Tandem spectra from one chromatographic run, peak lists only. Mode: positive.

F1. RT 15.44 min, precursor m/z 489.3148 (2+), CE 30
```text
MZ = 70.866, height = 33
MZ = 72.584, height = 37
MZ = 73.029, height = 108
MZ = 73.065, height = 38
MZ = 80.055, height = 117
MZ = 83.823, height = 40
MZ = 87.045, height = 137
MZ = 89.061, height = 999
MZ = 90.064, height = 68
MZ = 91.593, height = 94
MZ = 102.068, height = 135
MZ = 107.071, height = 70
MZ = 109.939, height = 36
MZ = 124.081, height = 85
MZ = 131.070, height = 53
MZ = 133.086, height = 851
MZ = 134.090, height = 48
MZ = 149.118, height = 115
MZ = 177.112, height = 297
MZ = 199.126, height = 64
MZ = 221.139, height = 58
MZ = 265.165, height = 62
MZ = 295.505, height = 46
MZ = 492.677, height = 41
MZ = 560.410, height = 47
MZ = 596.719, height = 41
```

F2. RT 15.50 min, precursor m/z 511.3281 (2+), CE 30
```text
MZ = 73.029, height = 100
MZ = 76.330, height = 76
MZ = 76.688, height = 78
MZ = 87.045, height = 223
MZ = 89.061, height = 999
MZ = 91.592, height = 429
MZ = 113.904, height = 75
MZ = 133.086, height = 747
MZ = 134.207, height = 71
MZ = 149.118, height = 94
MZ = 164.151, height = 72
MZ = 177.113, height = 321
MZ = 197.339, height = 84
MZ = 226.335, height = 84
MZ = 369.289, height = 92
MZ = 776.491, height = 99
```

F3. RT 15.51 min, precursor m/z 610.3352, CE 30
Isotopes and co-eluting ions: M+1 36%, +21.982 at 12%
```text
MZ = 67.087, height = 112
MZ = 68.070, height = 115
MZ = 73.047, height = 211
MZ = 81.070, height = 187
MZ = 91.058, height = 501
MZ = 96.995, height = 129
MZ = 142.175, height = 119
MZ = 144.042, height = 603
MZ = 145.049, height = 120
MZ = 167.055, height = 142
MZ = 195.029, height = 124
MZ = 234.186, height = 182
MZ = 239.095, height = 329
MZ = 263.151, height = 126
MZ = 285.009, height = 439
MZ = 299.062, height = 469
MZ = 311.186, height = 999
MZ = 355.071, height = 617
MZ = 356.072, height = 234
MZ = 415.126, height = 190
MZ = 483.445, height = 121
```

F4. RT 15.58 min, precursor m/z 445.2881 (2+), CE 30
```text
MZ = 69.071, height = 44
MZ = 73.029, height = 133
MZ = 80.055, height = 162
MZ = 86.773, height = 41
MZ = 87.045, height = 181
MZ = 87.081, height = 78
MZ = 89.061, height = 999
MZ = 90.064, height = 55
MZ = 90.540, height = 40
MZ = 91.058, height = 43
MZ = 91.595, height = 66
MZ = 94.647, height = 43
MZ = 97.034, height = 44
MZ = 102.068, height = 129
MZ = 107.071, height = 84
MZ = 115.087, height = 61
MZ = 119.312, height = 41
MZ = 124.082, height = 62
MZ = 133.086, height = 817
MZ = 142.891, height = 43
MZ = 146.094, height = 71
MZ = 149.117, height = 102
MZ = 155.099, height = 69
MZ = 177.112, height = 285
MZ = 181.713, height = 51
MZ = 199.126, height = 62
MZ = 221.138, height = 70
MZ = 266.691, height = 44
MZ = 282.977, height = 47
MZ = 283.173, height = 78
MZ = 359.029, height = 113
MZ = 462.160, height = 50
MZ = 467.466, height = 53
MZ = 518.568, height = 63
MZ = 662.941, height = 56
MZ = 687.557, height = 58
```

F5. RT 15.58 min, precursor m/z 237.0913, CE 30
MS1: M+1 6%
```text
MZ = 70.959, height = 69
MZ = 72.938, height = 57
MZ = 78.998, height = 107
MZ = 87.045, height = 41
MZ = 88.969, height = 67
MZ = 90.948, height = 45
MZ = 90.977, height = 54
MZ = 97.008, height = 387
MZ = 106.993, height = 569
MZ = 111.024, height = 147
MZ = 111.985, height = 165
MZ = 113.964, height = 92
MZ = 114.984, height = 48
MZ = 125.003, height = 999
MZ = 130.979, height = 164
MZ = 131.016, height = 47
MZ = 132.995, height = 69
MZ = 134.987, height = 316
MZ = 139.055, height = 95
MZ = 146.974, height = 71
MZ = 148.990, height = 74
MZ = 149.024, height = 95
MZ = 149.039, height = 129
MZ = 152.998, height = 685
MZ = 156.011, height = 105
MZ = 167.050, height = 357
MZ = 168.053, height = 42
MZ = 172.042, height = 132
MZ = 174.022, height = 95
MZ = 177.034, height = 259
MZ = 179.143, height = 113
MZ = 191.037, height = 103
MZ = 195.045, height = 210
MZ = 209.096, height = 97
MZ = 216.069, height = 146
MZ = 237.092, height = 116
```

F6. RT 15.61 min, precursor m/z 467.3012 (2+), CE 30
```text
MZ = 65.962, height = 27
MZ = 65.966, height = 28
MZ = 73.029, height = 95
MZ = 73.066, height = 38
MZ = 80.055, height = 54
MZ = 80.528, height = 29
MZ = 81.318, height = 28
MZ = 87.045, height = 133
MZ = 89.061, height = 999
MZ = 90.064, height = 51
MZ = 90.977, height = 37
MZ = 91.594, height = 56
MZ = 101.486, height = 30
MZ = 102.068, height = 108
MZ = 107.071, height = 77
MZ = 115.172, height = 30
MZ = 116.365, height = 28
MZ = 124.081, height = 85
MZ = 131.070, height = 56
MZ = 133.086, height = 801
MZ = 133.588, height = 41
MZ = 134.090, height = 33
MZ = 149.117, height = 183
MZ = 155.100, height = 84
MZ = 168.107, height = 36
MZ = 177.112, height = 320
MZ = 178.339, height = 29
MZ = 185.585, height = 33
MZ = 221.139, height = 50
MZ = 225.655, height = 34
MZ = 238.270, height = 38
MZ = 283.176, height = 48
MZ = 410.377, height = 33
MZ = 623.099, height = 38
MZ = 760.853, height = 37
```

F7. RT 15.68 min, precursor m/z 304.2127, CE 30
```text
MZ = 55.055, height = 12
MZ = 69.071, height = 300
MZ = 70.074, height = 13
MZ = 71.050, height = 19
MZ = 83.086, height = 10
MZ = 89.061, height = 12
MZ = 111.117, height = 999
MZ = 112.121, height = 75
MZ = 199.169, height = 66
```

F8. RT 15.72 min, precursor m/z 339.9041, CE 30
```text
MZ = 59.005, height = 626
MZ = 62.976, height = 792
MZ = 127.073, height = 888
MZ = 225.261, height = 799
MZ = 274.329, height = 999
MZ = 318.153, height = 838
```

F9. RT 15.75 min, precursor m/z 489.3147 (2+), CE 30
```text
MZ = 73.029, height = 98
MZ = 76.245, height = 36
MZ = 78.582, height = 33
MZ = 80.055, height = 105
MZ = 87.045, height = 170
MZ = 89.061, height = 999
MZ = 90.064, height = 35
MZ = 91.592, height = 115
MZ = 102.068, height = 123
MZ = 107.071, height = 59
MZ = 124.081, height = 87
MZ = 131.071, height = 53
MZ = 132.730, height = 40
MZ = 133.086, height = 769
MZ = 134.090, height = 41
MZ = 134.608, height = 35
MZ = 146.094, height = 66
MZ = 149.118, height = 129
MZ = 155.601, height = 42
MZ = 175.097, height = 63
MZ = 177.112, height = 308
MZ = 178.117, height = 43
MZ = 184.960, height = 43
MZ = 199.124, height = 42
MZ = 221.139, height = 85
MZ = 225.133, height = 42
MZ = 265.164, height = 44
MZ = 283.173, height = 49
MZ = 467.924, height = 45
MZ = 926.593, height = 42
```

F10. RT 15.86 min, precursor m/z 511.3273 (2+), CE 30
```text
MZ = 73.029, height = 72
MZ = 77.203, height = 78
MZ = 79.721, height = 89
MZ = 80.055, height = 86
MZ = 87.045, height = 151
MZ = 89.061, height = 999
MZ = 91.590, height = 157
MZ = 91.596, height = 170
MZ = 112.920, height = 76
MZ = 116.586, height = 75
MZ = 117.092, height = 91
MZ = 124.081, height = 118
MZ = 133.086, height = 830
MZ = 134.089, height = 89
MZ = 155.100, height = 86
MZ = 159.831, height = 85
MZ = 159.907, height = 85
MZ = 177.112, height = 270
MZ = 186.474, height = 89
MZ = 198.349, height = 94
MZ = 199.126, height = 155
MZ = 210.181, height = 95
MZ = 221.139, height = 102
MZ = 265.167, height = 95
MZ = 304.755, height = 104
MZ = 457.049, height = 91
MZ = 502.914, height = 87
MZ = 806.456, height = 120
MZ = 959.600, height = 104
```

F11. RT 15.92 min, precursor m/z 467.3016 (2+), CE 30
```text
MZ = 66.859, height = 25
MZ = 70.813, height = 31
MZ = 73.029, height = 76
MZ = 73.065, height = 33
MZ = 80.055, height = 86
MZ = 80.180, height = 27
MZ = 87.045, height = 161
MZ = 89.060, height = 999
MZ = 90.064, height = 48
MZ = 91.591, height = 58
MZ = 91.595, height = 40
MZ = 102.068, height = 58
MZ = 107.071, height = 66
MZ = 120.957, height = 28
MZ = 124.081, height = 101
MZ = 133.086, height = 835
MZ = 134.089, height = 33
MZ = 149.118, height = 148
MZ = 177.112, height = 337
MZ = 178.114, height = 36
MZ = 221.138, height = 72
MZ = 265.167, height = 34
MZ = 283.172, height = 45
MZ = 287.143, height = 31
MZ = 677.457, height = 37
```

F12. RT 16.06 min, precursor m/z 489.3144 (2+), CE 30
```text
MZ = 69.296, height = 29
MZ = 73.029, height = 62
MZ = 80.055, height = 88
MZ = 82.057, height = 34
MZ = 87.045, height = 140
MZ = 89.060, height = 999
MZ = 90.064, height = 48
MZ = 91.595, height = 47
MZ = 102.068, height = 69
MZ = 107.071, height = 71
MZ = 107.173, height = 32
MZ = 124.081, height = 65
MZ = 131.070, height = 49
MZ = 133.086, height = 762
MZ = 134.089, height = 60
MZ = 146.330, height = 39
MZ = 149.118, height = 107
MZ = 177.112, height = 302
MZ = 202.222, height = 35
MZ = 221.138, height = 72
MZ = 265.167, height = 46
MZ = 283.175, height = 51
MZ = 411.514, height = 39
MZ = 506.052, height = 36
```

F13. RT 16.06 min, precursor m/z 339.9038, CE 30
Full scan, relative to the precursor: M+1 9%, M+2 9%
```text
MZ = 90.977, height = 999
MZ = 92.041, height = 748
MZ = 102.886, height = 699
MZ = 152.936, height = 840
MZ = 154.176, height = 798
MZ = 162.008, height = 759
MZ = 294.154, height = 804
```

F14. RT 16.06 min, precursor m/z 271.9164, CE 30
```text
MZ = 53.901, height = 133
MZ = 80.948, height = 197
MZ = 95.086, height = 156
MZ = 98.117, height = 178
MZ = 106.066, height = 447
MZ = 111.852, height = 190
MZ = 189.001, height = 310
MZ = 208.955, height = 999
MZ = 226.966, height = 278
MZ = 251.003, height = 671
```

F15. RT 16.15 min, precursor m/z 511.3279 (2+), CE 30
```text
MZ = 79.495, height = 68
MZ = 80.055, height = 82
MZ = 84.784, height = 62
MZ = 87.045, height = 155
MZ = 89.061, height = 999
MZ = 91.590, height = 160
MZ = 91.596, height = 157
MZ = 133.086, height = 782
MZ = 134.060, height = 95
MZ = 149.118, height = 106
MZ = 177.113, height = 324
MZ = 203.029, height = 79
MZ = 217.047, height = 78
MZ = 234.125, height = 70
MZ = 281.126, height = 73
MZ = 372.875, height = 82
MZ = 379.937, height = 84
MZ = 422.456, height = 89
MZ = 603.439, height = 92
MZ = 639.608, height = 98
```

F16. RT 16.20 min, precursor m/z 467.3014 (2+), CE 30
```text
MZ = 69.071, height = 25
MZ = 69.087, height = 27
MZ = 73.029, height = 77
MZ = 80.030, height = 28
MZ = 80.055, height = 99
MZ = 83.690, height = 26
MZ = 85.365, height = 25
MZ = 87.045, height = 144
MZ = 89.061, height = 999
MZ = 91.593, height = 118
MZ = 96.936, height = 28
MZ = 97.785, height = 28
MZ = 102.068, height = 78
MZ = 107.071, height = 75
MZ = 124.081, height = 38
MZ = 131.071, height = 48
MZ = 133.086, height = 877
MZ = 134.089, height = 30
MZ = 143.007, height = 28
MZ = 149.118, height = 109
MZ = 152.754, height = 30
MZ = 177.113, height = 294
MZ = 178.116, height = 35
MZ = 199.125, height = 54
MZ = 221.139, height = 79
MZ = 221.644, height = 38
MZ = 283.177, height = 37
MZ = 443.136, height = 35
MZ = 729.446, height = 31
```

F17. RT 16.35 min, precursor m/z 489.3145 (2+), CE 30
```text
MZ = 68.150, height = 42
MZ = 73.029, height = 57
MZ = 73.065, height = 47
MZ = 80.055, height = 82
MZ = 87.045, height = 163
MZ = 89.061, height = 999
MZ = 90.064, height = 51
MZ = 91.592, height = 87
MZ = 102.068, height = 149
MZ = 107.071, height = 86
MZ = 124.082, height = 98
MZ = 131.070, height = 63
MZ = 133.086, height = 899
MZ = 134.090, height = 80
MZ = 149.118, height = 126
MZ = 155.099, height = 69
MZ = 163.508, height = 44
MZ = 176.379, height = 39
MZ = 177.113, height = 363
MZ = 199.126, height = 63
MZ = 211.439, height = 60
MZ = 221.139, height = 106
MZ = 225.614, height = 47
MZ = 248.900, height = 51
MZ = 283.174, height = 72
MZ = 454.685, height = 44
MZ = 697.672, height = 44
```

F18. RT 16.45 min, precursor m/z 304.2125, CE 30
```text
MZ = 55.055, height = 12
MZ = 69.071, height = 308
MZ = 70.074, height = 13
MZ = 71.050, height = 19
MZ = 89.061, height = 12
MZ = 111.117, height = 999
MZ = 112.121, height = 82
MZ = 199.170, height = 64
```

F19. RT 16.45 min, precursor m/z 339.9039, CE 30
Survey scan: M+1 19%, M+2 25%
```text
MZ = 69.926, height = 715
MZ = 76.050, height = 769
MZ = 103.102, height = 932
MZ = 126.162, height = 976
MZ = 139.074, height = 999
MZ = 249.019, height = 827
```

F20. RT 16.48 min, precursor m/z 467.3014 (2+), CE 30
```text
MZ = 73.029, height = 135
MZ = 80.055, height = 111
MZ = 80.170, height = 30
MZ = 83.591, height = 35
MZ = 87.045, height = 133
MZ = 89.061, height = 999
MZ = 90.064, height = 70
MZ = 91.418, height = 25
MZ = 91.593, height = 52
MZ = 102.068, height = 89
MZ = 107.071, height = 76
MZ = 109.204, height = 28
MZ = 124.081, height = 56
MZ = 124.583, height = 38
MZ = 125.038, height = 29
MZ = 127.681, height = 23
MZ = 131.070, height = 25
MZ = 133.086, height = 825
MZ = 133.723, height = 29
MZ = 134.090, height = 82
MZ = 146.094, height = 40
MZ = 149.117, height = 153
MZ = 155.100, height = 65
MZ = 164.106, height = 31
MZ = 177.113, height = 286
MZ = 178.116, height = 30
MZ = 199.126, height = 48
MZ = 221.140, height = 44
MZ = 265.165, height = 44
MZ = 283.174, height = 43
MZ = 327.204, height = 31
MZ = 334.707, height = 34
MZ = 447.384, height = 27
```

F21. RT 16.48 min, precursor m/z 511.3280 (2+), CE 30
```text
MZ = 73.029, height = 73
MZ = 87.045, height = 136
MZ = 89.061, height = 999
MZ = 91.594, height = 171
MZ = 110.440, height = 74
MZ = 133.086, height = 737
MZ = 149.118, height = 162
MZ = 177.113, height = 206
MZ = 327.203, height = 73
MZ = 495.582, height = 66
MZ = 500.496, height = 67
MZ = 754.462, height = 87
```

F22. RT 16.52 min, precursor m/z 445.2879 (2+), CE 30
```text
MZ = 67.801, height = 36
MZ = 69.071, height = 77
MZ = 71.657, height = 41
MZ = 73.029, height = 120
MZ = 73.066, height = 49
MZ = 80.055, height = 70
MZ = 87.045, height = 135
MZ = 89.061, height = 999
MZ = 90.064, height = 81
MZ = 91.058, height = 37
MZ = 91.590, height = 63
MZ = 91.595, height = 88
MZ = 102.068, height = 56
MZ = 107.071, height = 60
MZ = 124.081, height = 85
MZ = 133.086, height = 906
MZ = 134.089, height = 95
MZ = 149.118, height = 109
MZ = 155.100, height = 44
MZ = 177.113, height = 285
MZ = 177.127, height = 51
MZ = 187.095, height = 45
MZ = 221.138, height = 82
MZ = 359.029, height = 65
MZ = 433.556, height = 50
MZ = 441.731, height = 50
MZ = 617.571, height = 54
MZ = 791.298, height = 62
```

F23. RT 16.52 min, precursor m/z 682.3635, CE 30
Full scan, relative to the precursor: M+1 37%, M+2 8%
```text
MZ = 50.078, height = 99
MZ = 76.885, height = 134
MZ = 516.225, height = 143
MZ = 525.181, height = 384
MZ = 581.243, height = 999
MZ = 582.247, height = 341
MZ = 637.304, height = 207
```

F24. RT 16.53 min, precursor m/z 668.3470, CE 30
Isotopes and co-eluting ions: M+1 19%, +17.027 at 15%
```text
MZ = 57.071, height = 69
MZ = 63.925, height = 36
MZ = 266.800, height = 35
MZ = 337.025, height = 195
MZ = 379.907, height = 46
MZ = 393.086, height = 170
MZ = 469.125, height = 80
MZ = 525.181, height = 537
MZ = 526.182, height = 84
MZ = 581.153, height = 45
MZ = 581.244, height = 999
MZ = 582.243, height = 275
MZ = 623.947, height = 40
MZ = 637.304, height = 239
MZ = 638.295, height = 44
```

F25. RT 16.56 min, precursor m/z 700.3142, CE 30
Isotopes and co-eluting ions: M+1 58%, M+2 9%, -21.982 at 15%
```text
MZ = 391.164, height = 12
MZ = 526.184, height = 21
MZ = 527.185, height = 29
MZ = 582.247, height = 23
MZ = 583.250, height = 67
MZ = 584.254, height = 21
MZ = 639.315, height = 18
MZ = 659.289, height = 999
MZ = 660.176, height = 10
MZ = 660.292, height = 377
```

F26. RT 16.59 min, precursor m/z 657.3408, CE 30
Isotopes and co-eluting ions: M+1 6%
```text
MZ = 57.071, height = 75
MZ = 58.074, height = 25
MZ = 64.918, height = 15
MZ = 71.036, height = 15
MZ = 83.050, height = 25
MZ = 147.117, height = 33
MZ = 148.120, height = 23
MZ = 239.048, height = 16
MZ = 240.051, height = 23
MZ = 296.113, height = 17
MZ = 337.024, height = 78
MZ = 338.028, height = 82
MZ = 339.030, height = 82
MZ = 393.087, height = 57
MZ = 394.091, height = 113
MZ = 395.092, height = 122
MZ = 396.095, height = 19
MZ = 455.155, height = 15
MZ = 470.124, height = 34
MZ = 471.121, height = 71
MZ = 472.122, height = 19
MZ = 525.179, height = 30
MZ = 526.185, height = 167
MZ = 527.187, height = 397
MZ = 528.190, height = 146
MZ = 529.192, height = 16
MZ = 581.245, height = 29
MZ = 582.247, height = 236
MZ = 583.250, height = 999
MZ = 583.326, height = 15
MZ = 584.253, height = 353
MZ = 585.254, height = 60
MZ = 628.507, height = 14
MZ = 639.312, height = 256
MZ = 640.318, height = 100
MZ = 643.301, height = 27
```

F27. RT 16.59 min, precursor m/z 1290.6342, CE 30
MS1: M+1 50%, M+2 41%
```text
MZ = 147.117, height = 40
MZ = 162.888, height = 29
MZ = 169.062, height = 29
MZ = 190.238, height = 32
MZ = 264.897, height = 32
MZ = 322.279, height = 35
MZ = 337.028, height = 45
MZ = 351.070, height = 29
MZ = 393.086, height = 75
MZ = 469.114, height = 52
MZ = 523.029, height = 34
MZ = 525.179, height = 363
MZ = 526.184, height = 56
MZ = 581.244, height = 999
MZ = 582.245, height = 222
MZ = 637.306, height = 548
MZ = 638.309, height = 120
MZ = 950.780, height = 34
```

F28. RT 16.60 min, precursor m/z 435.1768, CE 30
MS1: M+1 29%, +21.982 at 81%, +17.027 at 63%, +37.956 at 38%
```text
MZ = 57.034, height = 277
MZ = 65.077, height = 116
MZ = 75.045, height = 615
MZ = 93.056, height = 999
MZ = 132.045, height = 513
MZ = 162.913, height = 141
MZ = 193.001, height = 137
MZ = 266.119, height = 149
MZ = 308.857, height = 201
MZ = 325.120, height = 143
MZ = 367.072, height = 147
MZ = 394.896, height = 208
```

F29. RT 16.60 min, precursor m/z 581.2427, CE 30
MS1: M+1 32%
```text
MZ = 55.067, height = 639
MZ = 83.033, height = 828
MZ = 305.956, height = 993
MZ = 385.035, height = 999
```

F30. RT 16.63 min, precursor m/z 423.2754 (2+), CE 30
```text
MZ = 59.491, height = 115
MZ = 69.706, height = 113
MZ = 74.136, height = 103
MZ = 85.226, height = 143
MZ = 87.045, height = 150
MZ = 89.061, height = 999
MZ = 90.977, height = 285
MZ = 91.595, height = 388
MZ = 97.868, height = 160
MZ = 99.321, height = 117
MZ = 102.068, height = 190
MZ = 109.574, height = 120
MZ = 133.086, height = 962
MZ = 155.100, height = 276
MZ = 158.888, height = 128
MZ = 178.536, height = 125
MZ = 241.483, height = 126
MZ = 505.710, height = 143
```

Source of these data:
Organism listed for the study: Reticulitermes speratus
Mass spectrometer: Q Exactive
Sample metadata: organism: Reticulitermes speratus; tissue: Primary king midgut content; sex: male; isolate: PKMC_MT552
Accession: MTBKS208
